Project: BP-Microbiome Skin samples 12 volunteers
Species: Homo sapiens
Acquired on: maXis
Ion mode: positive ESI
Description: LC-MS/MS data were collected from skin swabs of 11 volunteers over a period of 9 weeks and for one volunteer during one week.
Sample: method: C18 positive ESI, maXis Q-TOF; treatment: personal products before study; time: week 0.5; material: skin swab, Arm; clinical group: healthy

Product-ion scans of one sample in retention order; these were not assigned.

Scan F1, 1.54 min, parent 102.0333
strong (>30%): 85.030 97.025
medium (5-30%): 96.938

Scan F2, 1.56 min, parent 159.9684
strong (>30%): 84.957 97.964 113.962 118.042 118.062 127.075 141.087 142.092 143.063 143.994 159.967
medium (5-30%): 90.957
weak (<5%): 125.060

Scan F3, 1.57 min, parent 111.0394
strong (>30%): 87.003 87.504 88.024 98.519 99.533
medium (5-30%): 98.713

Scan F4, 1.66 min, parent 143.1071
strong (>30%): 125.093 143.108
medium (5-30%): 86.067 97.104 106.942 109.039 111.085 127.093
weak (<5%): 125.164

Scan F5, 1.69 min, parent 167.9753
strong (>30%): 84.958 125.042 125.093 139.040 143.997 146.034 167.978
medium (5-30%): 128.016 144.967 151.008

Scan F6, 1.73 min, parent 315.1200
strong (>30%): 125.035 149.057 188.966 236.954 273.856 275.015 297.040 297.180
medium (5-30%): 189.193 236.281 297.904

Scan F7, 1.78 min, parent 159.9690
strong (>30%): 90.978 97.962 102.947 114.095 125.986 130.968 141.091 141.952 141.976 142.984 159.967
medium (5-30%): 131.966

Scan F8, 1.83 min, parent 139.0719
strong (>30%): 79.019 92.047 102.966 115.976 120.985 121.040 126.961
medium (5-30%): 116.969

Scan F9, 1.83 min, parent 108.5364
strong (>30%): 98.512
medium (5-30%): 87.003 96.494 97.512 99.803

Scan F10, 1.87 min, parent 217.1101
strong (>30%): 154.902 155.075 157.124 160.963 183.101 183.125 200.015 201.108

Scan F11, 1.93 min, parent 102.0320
strong (>30%): 79.015 88.022 91.024 96.967 97.032
medium (5-30%): 97.063 97.081 97.134

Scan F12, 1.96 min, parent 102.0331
strong (>30%): 79.016 100.030
medium (5-30%): 91.111

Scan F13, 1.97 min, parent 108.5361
strong (>30%): 77.997 87.003 98.509 107.012
medium (5-30%): 97.259 99.148

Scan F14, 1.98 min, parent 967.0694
strong (>30%): 267.153 321.931 492.171 552.939 571.482 677.965 678.006 826.923 872.026 922.017 922.125 923.012
medium (5-30%): 294.991 365.103 402.882 483.180 515.227 579.202 625.084 635.959 662.858 694.713 719.820 782.963 788.072 792.481 886.627 917.964 922.813 924.015 927.566
weak (<5%): 251.949 772.844

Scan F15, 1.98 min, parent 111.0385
strong (>30%): 87.001 88.022 90.006 98.996 99.012 108.016
medium (5-30%): 97.028

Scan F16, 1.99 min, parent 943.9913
strong (>30%): 943.986
medium (5-30%): 245.761 405.080 428.121 460.976 461.066 483.827 629.823 653.941 691.307 725.120 731.091 745.122 763.708 769.041 773.557 805.382 817.057 823.622 823.794 850.765 896.011 897.892 898.071 919.230

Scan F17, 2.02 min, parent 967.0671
strong (>30%): 240.076 679.027 922.012 962.928
medium (5-30%): 268.133 295.179 320.919 321.931 383.116 410.834 458.474 536.704 565.949 649.998 679.970 703.044 769.008 770.977 773.336 789.976 799.835 801.140 878.060 922.168 922.986 923.007 923.028 924.008 929.196

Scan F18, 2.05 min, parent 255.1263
strong (>30%): 83.051 139.108 158.055 163.007 237.217 240.150 255.123
medium (5-30%): 199.173 239.174
weak (<5%): 141.009

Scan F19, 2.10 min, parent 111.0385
strong (>30%): 77.998 98.512 99.013 107.515 108.535
medium (5-30%): 79.024 85.333 90.760

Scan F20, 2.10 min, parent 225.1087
strong (>30%): 109.100 121.040 137.092 159.964 161.081 181.044 183.035 200.975 207.137 208.063

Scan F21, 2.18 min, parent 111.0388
strong (>30%): 87.005 88.022 92.984 96.010 97.029 99.890
medium (5-30%): 92.963

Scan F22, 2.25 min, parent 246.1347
strong (>30%): 86.021 88.040 102.053 125.091 129.093 131.985 132.031 133.037 200.127 218.032 227.164 228.138 230.061 246.135
medium (5-30%): 99.077 153.096

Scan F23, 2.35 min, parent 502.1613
strong (>30%): 502.162
medium (5-30%): 130.988 140.069 151.113 153.089 192.039 205.082 243.114 250.940 275.066 283.158 286.120 296.074 313.143 318.999 365.157 373.282 409.473 409.852 419.030 443.312 443.969 453.232 472.112 494.007 495.073 497.863 499.253

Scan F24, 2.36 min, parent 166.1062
strong (>30%): 84.958 87.045 123.078 133.085

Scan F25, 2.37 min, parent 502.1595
strong (>30%): 502.164
medium (5-30%): 160.076 191.035 237.962 243.135 245.139 275.072 281.065 299.075 317.089 335.752 352.101 353.027 361.058 361.738 369.107 424.263 435.101 442.956 443.140 449.073 469.255 471.110 487.143 496.556
weak (<5%): 193.057 275.810 500.404

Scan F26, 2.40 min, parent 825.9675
strong (>30%): 166.036 234.969 241.140 263.124 263.905 275.081 323.153 339.896 355.171 367.931 433.175 446.113 475.039 559.527 633.911 635.183 660.286 663.427 666.841 738.025 746.154 785.195 791.011 803.697 825.969
medium (5-30%): 315.134 350.098 361.103 434.898 474.121 478.947 543.954 565.103 642.856 693.969 823.041

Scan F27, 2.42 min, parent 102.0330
strong (>30%): 84.957 97.028

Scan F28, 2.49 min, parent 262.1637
strong (>30%): 106.070 107.084 108.884 123.075 127.071 143.106 167.103 169.034 169.085 179.114 181.124 183.055 183.144 185.084 191.112 199.125 208.149 209.118 219.072 222.093 227.129 227.170 229.142 243.030 245.142 253.067
medium (5-30%): 197.130 209.180 228.151 228.289 243.123 244.843 245.052 245.182 246.142

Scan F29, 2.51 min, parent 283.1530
strong (>30%): 85.065 143.084 177.787 237.134 247.097 266.147 283.150
medium (5-30%): 94.070 123.038 142.054 173.090 205.117 207.137 209.128 213.126 223.089 225.107 239.147 247.022 259.022 265.033 265.075 265.141 267.118 267.183 277.047

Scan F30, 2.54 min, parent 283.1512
strong (>30%): 283.152
medium (5-30%): 97.108 132.985 145.967 169.880 185.092 187.098 192.072 197.088 206.126 225.047 237.033 260.095 261.029 265.136 267.167 268.077 281.238

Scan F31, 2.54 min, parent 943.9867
strong (>30%): 943.990
medium (5-30%): 139.038 151.147 223.095 231.063 231.115 252.122 253.080 255.022 291.091 303.104 309.138 347.117 368.927 388.862 425.087 446.209 479.094 484.155 490.144 494.891 511.219 513.176 529.809 629.189 674.455 721.886 722.057 734.966 764.984 812.110 839.122 842.044 910.295 913.159 921.926

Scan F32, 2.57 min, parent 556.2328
strong (>30%): 162.067 167.075 175.078 211.012 211.053 217.129 229.121 234.107 253.140 283.155 297.252 303.107 307.156 313.139 320.958 330.143 331.113 347.152 361.164 363.135 367.108 456.909 464.102 466.198 489.155 499.306 540.963
medium (5-30%): 266.144 283.209 283.898 298.182 299.061 299.144 337.160 406.073 537.109

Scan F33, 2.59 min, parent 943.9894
strong (>30%): 293.055 323.135 557.108 733.124 943.990
medium (5-30%): 288.171 361.187 420.040 439.156 451.862 467.186 499.162 508.113 509.221 513.000 580.164 621.207 673.206 675.204 683.214 685.013 711.020 760.964 817.217 858.163 872.038 880.418 897.369 901.996 940.239

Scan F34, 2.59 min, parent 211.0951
strong (>30%): 87.044 125.984 149.061 165.090 167.067 175.099 189.113 195.140

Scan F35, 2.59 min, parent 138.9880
strong (>30%): 84.958 102.965 103.974 116.966 119.994 120.047 120.077 120.980 138.986

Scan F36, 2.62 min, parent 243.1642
strong (>30%): 95.087 109.066 125.095 141.092 143.111 149.094 151.071 161.099 161.129 165.123 167.101 171.077 187.082 195.103 197.111 202.981 207.103 207.135 207.157 209.151 213.881 216.032 217.012 225.074
medium (5-30%): 179.099 225.193

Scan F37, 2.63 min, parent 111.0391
strong (>30%): 79.019 96.004 97.026 99.012
medium (5-30%): 99.113

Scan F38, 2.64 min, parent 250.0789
strong (>30%): 123.073 135.107 140.047 141.054 141.089 163.004 182.996 185.040 193.068 195.134 201.009 210.106 217.147 219.014 228.066 243.021
medium (5-30%): 113.095 168.982 169.116 215.127

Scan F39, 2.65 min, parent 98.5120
strong (>30%): 88.020 89.505

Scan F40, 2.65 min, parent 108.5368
strong (>30%): 96.015 98.512
medium (5-30%): 98.654 100.720 100.774
